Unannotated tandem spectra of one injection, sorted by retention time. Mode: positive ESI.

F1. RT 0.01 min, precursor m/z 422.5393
131.0004:100 149.0106:48 112.9907:11 393.9646:11 98.9760:11 167.0212:11 289.9414:10 132.0063:8 373.9611:7 331.9547:7

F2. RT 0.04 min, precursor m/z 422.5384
131.0005:100 149.0103:61 393.9720:18 112.9899:16 167.0215:12 331.9533:8 289.9380:7 413.9753:7 151.0087:7 247.9288:7

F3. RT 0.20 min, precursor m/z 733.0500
644.0109:100 622.0297:33 645.0131:14 130.9997:13 377.0162:11 149.0098:7 115.0363:4 602.0229:4 623.0349:3

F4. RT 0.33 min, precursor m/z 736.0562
644.0098:100 645.0131:14 115.0353:13 622.0287:12 130.9985:5 377.0207:4 149.0115:3

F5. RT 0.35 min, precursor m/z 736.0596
644.0106:100 622.0276:24 645.0097:18 115.0356:12 377.0179:12 130.9986:6 646.0119:5 149.0082:4 623.0259:3

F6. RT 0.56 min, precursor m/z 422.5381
131.0003:100 149.0108:50 415.9694:11 112.9913:10 393.9734:10 56.9665:9 98.9740:9 331.9527:8 167.0212:8 413.9756:8 132.0064:7

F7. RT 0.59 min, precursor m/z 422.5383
131.0006:100 149.0096:49 112.9903:13 331.9508:13 100.9894:9 167.0192:8 373.9631:8 130.9653:7 351.9559:7 413.9774:7 82.9790:7 289.9413:6 395.9689:6 98.9753:5

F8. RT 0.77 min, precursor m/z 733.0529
644.0112:100 622.0296:36 377.0173:16 115.0347:13 645.0143:11 149.0103:8 623.0304:7 131.0002:7 602.0203:6

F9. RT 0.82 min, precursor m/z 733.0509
644.0111:100 622.0314:35 377.0187:17 149.0097:12 131.0004:10 115.0361:10 645.0099:9 602.0245:6 623.0338:6 621.9724:4 167.0231:3

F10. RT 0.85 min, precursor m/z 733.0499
644.0099:100 622.0272:37 377.0154:15 130.9990:14 645.0085:13 115.0367:13 149.0104:11 623.0309:6

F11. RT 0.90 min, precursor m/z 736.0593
644.0098:100 622.0294:32 115.0347:14 645.0122:11 377.0149:9 131.0006:8 149.0099:5 623.0311:4

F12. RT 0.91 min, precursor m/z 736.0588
644.0112:100 622.0318:30 115.0348:17 131.0002:13 645.0154:13 377.0216:6 623.0285:3

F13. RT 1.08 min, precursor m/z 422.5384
131.0005:100 149.0107:45 393.9664:19 98.9731:14 112.9899:9 377.0146:8 415.9790:6 167.0189:6 151.0062:5 351.9606:5

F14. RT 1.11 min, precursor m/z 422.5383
130.9998:100 149.0104:50 167.0196:15 112.9920:14 413.9837:12 98.9739:11 393.9673:10 331.9565:9 415.9731:7

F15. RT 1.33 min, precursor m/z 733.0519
644.0096:100 622.0292:32 115.0363:12 130.9995:12 377.0175:11 149.0095:11 645.0142:10 623.0329:7 602.0234:4

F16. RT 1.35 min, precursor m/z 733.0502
644.0113:100 622.0317:31 131.0006:19 115.0348:12 377.0128:12 149.0119:9 623.0363:6 645.0179:6 602.0194:5 378.0167:3 397.0258:3

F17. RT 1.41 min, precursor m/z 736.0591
644.0114:100 622.0298:32 130.9988:11 115.0344:11 645.0144:11 377.0145:9 149.0117:7 602.0233:4 623.0387:3

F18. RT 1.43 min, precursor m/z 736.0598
644.0121:100 622.0295:30 115.0358:16 645.0164:15 377.0126:13 131.0014:11 149.0111:10 623.0317:4 646.0072:3 602.0163:3

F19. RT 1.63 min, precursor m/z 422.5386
131.0001:100 149.0104:55 112.9891:14 98.9742:13 415.9713:9 167.0192:8 393.9737:8 413.9753:7 132.0036:6 318.9948:6

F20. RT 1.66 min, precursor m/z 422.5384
131.0005:100 149.0112:48 112.9888:10 167.0213:9 393.9696:9 413.9791:8 415.9710:7 290.9274:7 287.9516:6 98.9743:6 58.9623:6

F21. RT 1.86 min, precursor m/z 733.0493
644.0107:100 622.0288:43 377.0147:21 131.0008:19 115.0354:17 645.0123:12 149.0097:11 386.0154:4 623.0217:4

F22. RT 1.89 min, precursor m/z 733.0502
644.0122:100 622.0280:41 645.0123:15 149.0117:12 377.0175:12 130.9999:11 115.0350:10 602.0162:6 623.0297:5 640.9992:3

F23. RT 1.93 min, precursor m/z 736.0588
644.0103:100 622.0294:32 115.0359:17 645.0151:16 377.0147:11 149.0100:6 130.9999:5 623.0253:4 386.0208:3 602.0240:3

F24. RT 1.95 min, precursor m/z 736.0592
644.0111:100 622.0299:23 115.0355:14 131.0009:13 377.0187:9 645.0148:8 149.0092:5 623.0295:5

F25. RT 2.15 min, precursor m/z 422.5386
131.0002:100 149.0112:53 112.9885:16 167.0214:14 393.9686:11 331.9496:10 98.9740:9 413.9758:8 373.9666:7 415.9691:7 289.9420:7 411.9926:6 329.9540:5

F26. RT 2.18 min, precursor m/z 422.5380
130.9997:100 149.0105:57 112.9889:19 98.9771:11 167.0233:11 331.9512:10 393.9663:8 413.9712:7 351.9626:7 132.0032:7 377.0150:6 353.9538:6 100.9897:6 247.9252:6 395.9737:6 289.9480:6

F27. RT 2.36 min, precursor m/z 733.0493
644.0109:100 622.0265:49 131.0005:24 377.0188:17 115.0372:13 149.0118:12 645.0125:11 623.0386:8 167.0216:4 640.9941:4 602.0227:3

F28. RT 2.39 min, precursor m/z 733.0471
644.0103:100 622.0317:64 130.9995:24 115.0357:16 377.0141:15 149.0117:14 645.0152:13 623.0314:7 602.0236:6 167.0191:5

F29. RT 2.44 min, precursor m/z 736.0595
644.0115:100 622.0312:29 131.0006:14 645.0121:13 377.0158:10 115.0359:10 149.0112:7 623.0335:5 602.0162:4

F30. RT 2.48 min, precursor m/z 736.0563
644.0096:100 622.0284:34 377.0169:15 130.9986:14 115.0354:13 645.0128:10 149.0125:7 623.0284:4

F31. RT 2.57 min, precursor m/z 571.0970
301.0723:100 302.0743:16 293.0127:16 303.0703:5

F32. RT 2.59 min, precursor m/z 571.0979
301.0718:100 293.0128:17 302.0744:16 303.0716:4

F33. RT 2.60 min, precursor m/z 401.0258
344.9991:100 326.9875:72 363.0108:57 308.9774:44 290.0097:17 272.0009:17 253.9871:15 345.9973:14 346.9936:11 235.9798:10 401.0284:10 309.9801:9 328.9815:7 156.0066:6 273.0029:5 327.9901:5 237.9749:5 254.9909:5

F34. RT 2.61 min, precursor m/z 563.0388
293.0134:100 156.0109:12 294.0148:12 295.0104:10 271.0312:8 345.0004:7 326.9881:4 363.0092:4 308.9788:4 108.0426:3

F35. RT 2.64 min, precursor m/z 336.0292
130.9994:100 151.0057:94 149.0105:72 169.0165:42 263.0047:22 244.9951:15 167.0216:11 132.0048:5

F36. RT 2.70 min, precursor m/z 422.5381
131.0000:100 149.0099:61 112.9888:11 413.9729:9 393.9804:7 377.0181:6 391.9691:5 415.9768:5 167.0238:5 86.9746:5 98.9748:5 331.9510:5 355.9540:5 351.9543:4

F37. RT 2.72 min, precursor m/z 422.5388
131.0001:100 149.0106:63 167.0207:11 413.9748:9 112.9884:8 393.9696:8 415.9789:7 151.0060:5 82.9788:4 331.9508:4

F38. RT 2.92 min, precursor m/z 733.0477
644.0111:100 622.0305:50 131.0018:21 377.0147:18 645.0129:12 623.0293:10 115.0349:9 149.0105:8 602.0179:8 386.0176:4

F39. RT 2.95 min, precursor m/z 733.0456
644.0091:100 622.0305:45 130.9997:23 115.0372:19 149.0108:14 377.0140:12 645.0080:11 602.0285:6 167.0204:3

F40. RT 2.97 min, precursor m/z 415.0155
358.9884:100 340.9784:59 322.9679:48 377.0000:47 360.9833:31 342.9764:25 324.9637:21 378.9962:16 341.9781:12 359.9891:11 415.0129:11 323.9705:9 343.9747:5 377.9962:4 108.0446:4

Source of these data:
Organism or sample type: Mus musculus
Acquired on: maXis
Study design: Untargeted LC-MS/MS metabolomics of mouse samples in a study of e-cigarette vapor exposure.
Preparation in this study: Standard methanol extraction; Bruker maXis Impact, C18 reversed-phase UHPLC, positive-mode LC-MS/MS, 12 min gradient, 5 uL injection.
This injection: material: standard mix; run type: standard; extract: methanol; method: C18 reversed-phase UHPLC, positive mode, maXis Impact
Data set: SEED - - E-cig
Accession: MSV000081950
